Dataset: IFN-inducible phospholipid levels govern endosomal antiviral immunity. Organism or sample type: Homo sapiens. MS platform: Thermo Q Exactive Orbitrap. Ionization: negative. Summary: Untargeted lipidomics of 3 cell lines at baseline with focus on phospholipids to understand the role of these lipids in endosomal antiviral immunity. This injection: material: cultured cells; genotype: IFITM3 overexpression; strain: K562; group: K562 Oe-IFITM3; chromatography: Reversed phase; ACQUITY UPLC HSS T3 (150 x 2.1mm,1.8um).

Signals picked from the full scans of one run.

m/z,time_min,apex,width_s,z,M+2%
167.107,0.10,4.5e3,46,-,-
311.137,0.11,4.5e3,30,-,-
255.248,0.13,6.0e3,7,-,-
296.163,0.15,3.8e3,8,-,-
197.082,0.16,4.3e3,4,-,-
243.954,0.16,4.2e3,12,-,-
202.109,0.16,4.4e3,4,-,-
237.975,0.17,7.0e3,17,-,-
241.073,0.17,3.8e3,8,-,-
264.136,0.19,4.2e3,10,-,-
208.849,0.21,4.2e3,5,-,-
322.969,0.22,3.8e3,8,-,-
289.168,0.22,3.8e3,9,-,-
213.125,0.28,5.0e3,29,-,-
289.947,0.28,4.1e3,8,-,-
211.063,0.28,3.8e3,16,-,-
164.071,0.29,3.9e3,5,-,-
411.937,0.29,3.9e3,14,-,-
250.146,0.30,6.0e3,24,-,-
1365.976,0.30,4.9e3,10,-,-
256.121,0.30,4.6e3,9,-,-
198.078,0.30,4.3e3,34,-,-
202.109,0.30,4.2e3,13,-,-
293.250,0.31,4.2e3,12,-,-
237.136,0.31,4.1e3,12,-,-
230.105,0.31,3.9e3,12,-,-
204.078,0.31,3.9e3,6,-,-
301.168,0.31,3.8e3,14,-,-
186.122,0.31,4.6e3,24,-,-
467.969,0.31,4.2e3,8,-,-
165.078,0.32,4.2e3,11,-,-
160.976,0.33,7.0e3,5,-,-
251.203,0.33,4.8e3,35,-,-
244.121,0.34,4.1e3,13,-,-
194.883,0.34,3.9e3,4,-,-
1281.003,0.35,4.8e3,25,-,-
183.067,0.35,4.5e3,15,-,-
160.088,0.35,4.2e3,10,-,-
289.168,0.35,4.1e3,7,-,-
265.218,0.35,3.9e3,5,-,-
458.922,0.36,3.9e3,7,-,-
239.068,0.37,4.3e3,18,-,-
154.106,0.37,4.3e3,28,-,-
226.145,0.37,3.9e3,6,-,-
287.152,0.38,5.1e3,23,-,-
308.163,0.38,4.5e3,26,-,-
346.057,0.38,3.8e3,18,-,-
396.877,0.39,4.5e3,22,-,-
158.893,0.40,1.5e4,17,-,-
272.862,0.42,4.4e3,22,-,-
271.193,0.42,4.2e3,17,-,-
171.027,0.43,4.3e3,16,-,-
270.861,0.44,4.5e3,14,-,-
164.071,0.45,5.1e3,9,-,-
211.063,0.45,3.8e3,5,-,-
221.082,0.46,4.0e3,24,-,-
224.105,0.46,3.8e3,31,-,-
195.139,0.47,5.4e3,20,-,-
237.972,0.47,4.4e3,12,-,-
1480.987,0.47,4.3e3,8,-,-
151.070,0.47,4.2e3,17,-,-
257.926,0.47,3.8e3,10,-,-
255.247,0.48,5.3e3,10,-,-
228.161,0.48,4.1e3,7,-,-
259.121,0.48,3.8e3,5,-,-
160.976,0.50,5.7e3,8,-,-
175.962,0.50,4.8e3,25,-,-
346.057,0.50,4.0e3,2,-,-
175.087,0.50,4.1e3,16,-,-
230.105,0.52,4.0e3,11,-,-
1080.011,0.53,4.0e3,2,-,-
197.082,0.53,4.0e3,14,-,-
304.960,0.53,3.9e3,16,-,-
255.161,0.54,4.5e3,49,-,-
196.903,0.55,4.9e3,10,-,-
459.919,0.55,4.3e3,12,-,-
251.115,0.55,4.2e3,23,-,-
339.000,0.55,3.9e3,7,-,-
342.893,0.55,3.9e3,4,-,-
222.879,0.55,3.9e3,8,-,-
243.954,0.57,4.0e3,21,-,-
268.193,0.58,4.2e3,37,-,-
1380.995,0.59,4.0e3,10,-,-
318.975,0.60,4.7e3,7,-,-
254.960,0.60,4.4e3,13,-,-
255.247,0.61,5.5e3,7,-,-
365.933,0.61,4.2e3,49,-,-
205.160,0.61,3.8e3,8,-,-
269.177,0.62,4.3e3,25,-,-
265.218,0.62,3.9e3,21,-,-
195.103,0.63,4.8e3,21,-,-
201.078,0.64,4.2e3,21,-,-
173.093,0.64,3.9e3,5,-,-
218.959,0.64,3.9e3,8,-,-
216.115,0.65,3.9e3,12,-,-
188.093,0.65,3.8e3,7,-,-
289.168,0.65,3.8e3,25,-,-
211.063,0.67,4.1e3,16,-,-
387.028,0.67,4.1e3,6,-,-
205.963,0.67,4.0e3,34,-,-
396.877,0.68,4.0e3,16,-,-
193.087,0.68,3.8e3,32,-,-
156.056,0.68,3.8e3,7,-,-
255.247,0.68,6.0e3,4,-,-
356.909,0.68,5.7e3,7,-,-
338.990,0.68,4.4e3,3,-,-
219.978,0.69,4.0e3,45,-,-
266.152,0.70,4.3e3,3,-,-
230.105,0.70,3.9e3,8,-,-
232.121,0.70,3.9e3,10,-,-
1365.978,0.70,3.8e3,10,-,-
159.978,0.72,4.3e3,10,-,-
243.197,0.73,4.9e3,13,-,-
1265.982,0.73,4.0e3,9,-,-
264.136,0.74,3.8e3,5,-,-
226.120,0.75,4.3e3,4,-,-
298.248,0.75,4.0e3,23,-,-
283.030,0.75,3.9e3,3,-,-
459.919,0.75,3.8e3,6,-,-
384.178,0.77,4.7e3,13,-,-
239.068,0.77,4.1e3,13,-,-
175.029,0.78,3.8e3,32,-,-
212.130,0.78,3.8e3,29,-,-
160.976,0.80,6.3e3,24,-,-
241.073,0.80,4.7e3,5,-,-
218.959,0.80,4.5e3,11,-,-
197.082,0.80,4.1e3,6,-,-
213.125,0.80,3.9e3,14,-,-
255.248,0.81,5.6e3,12,-,-
183.067,0.81,4.1e3,8,-,-
158.893,0.82,1.6e4,27,-,-
245.105,0.82,3.8e3,5,-,-
186.078,0.82,4.6e3,10,-,-
252.136,0.84,5.8e3,10,-,-
244.121,0.84,5.3e3,9,-,-
1365.979,0.84,4.0e3,6,-,-
377.035,0.85,7.8e3,5,-,-
342.046,0.85,6.8e3,5,-,-
181.087,0.86,5.2e3,4,-,-
293.250,0.86,4.1e3,12,-,-
579.029,0.87,1.4e4,5,-,-
228.161,0.87,4.3e3,9,-,-
285.208,0.87,4.1e3,34,-,-
672.061,0.88,2.2e4,7,1,52
161.894,0.88,1.7e4,32,-,-
242.874,0.88,9.6e3,5,-,-
689.049,0.88,8.3e3,4,-,-
690.049,0.88,6.6e3,4,1,-
311.137,0.88,4.7e3,17,-,-
205.098,0.88,4.3e3,11,-,-
258.137,0.88,3.8e3,4,-,-
302.535,0.90,2.8e4,5,-,-
628.059,0.90,2.1e4,5,-,-
587.032,0.90,1.1e4,3,-,-
655.112,0.90,8.3e3,4,-,-
563.071,0.90,6.7e3,4,-,-
272.862,0.90,5.7e3,9,-,-
270.861,0.90,4.1e3,13,-,-
165.019,0.91,2.6e4,9,-,-
336.052,0.91,2.2e4,7,-,-
158.893,0.91,1.7e4,3,-,-
334.028,0.91,1.4e4,5,-,-
317.891,0.91,1.1e4,4,-,-
258.902,0.91,8.8e3,7,-,-
262.820,0.91,8.7e3,3,-,-
260.819,0.91,7.4e3,5,-,-
259.820,0.91,7.3e3,5,-,-
333.030,0.93,2.5e4,7,2,-
201.859,0.93,8.6e3,6,-,-
282.209,0.93,6.1e3,18,-,-
210.029,0.94,1.7e4,6,-,-
173.009,0.96,3.0e4,7,-,-
323.030,0.98,3.1e4,6,-,-
224.849,0.98,3.1e4,5,-,-
240.052,0.98,2.4e4,5,-,-
352.083,0.98,2.3e4,6,-,-
347.041,0.98,2.2e4,6,-,-
218.851,0.98,2.0e4,6,-,-
239.942,0.98,1.9e4,5,-,-
223.850,0.98,1.8e4,5,-,-
482.104,0.98,1.7e4,7,-,-
161.045,1.01,2.9e4,6,-,-
210.931,1.01,2.3e4,6,-,-
188.056,1.01,1.8e4,6,-,-
288.888,1.24,3.1e4,6,-,-
242.081,1.24,3.0e4,6,-,-
246.982,1.24,2.9e4,6,-,-
508.904,1.24,2.8e4,4,-,-
156.925,1.24,2.7e4,6,-,-
303.962,1.24,2.5e4,11,-,-
232.945,1.24,2.3e4,7,-,-
166.993,1.27,3.1e4,7,-,-
232.966,1.27,3.0e4,6,-,-
167.082,1.27,2.1e4,112,-,-
300.954,1.27,1.9e4,4,-,-
194.094,1.27,1.2e4,93,-,-
208.109,1.27,1.0e4,45,-,-
158.989,1.27,9.0e3,6,-,-
213.909,1.29,2.9e4,101,-,-
338.990,1.29,2.8e4,7,-,-
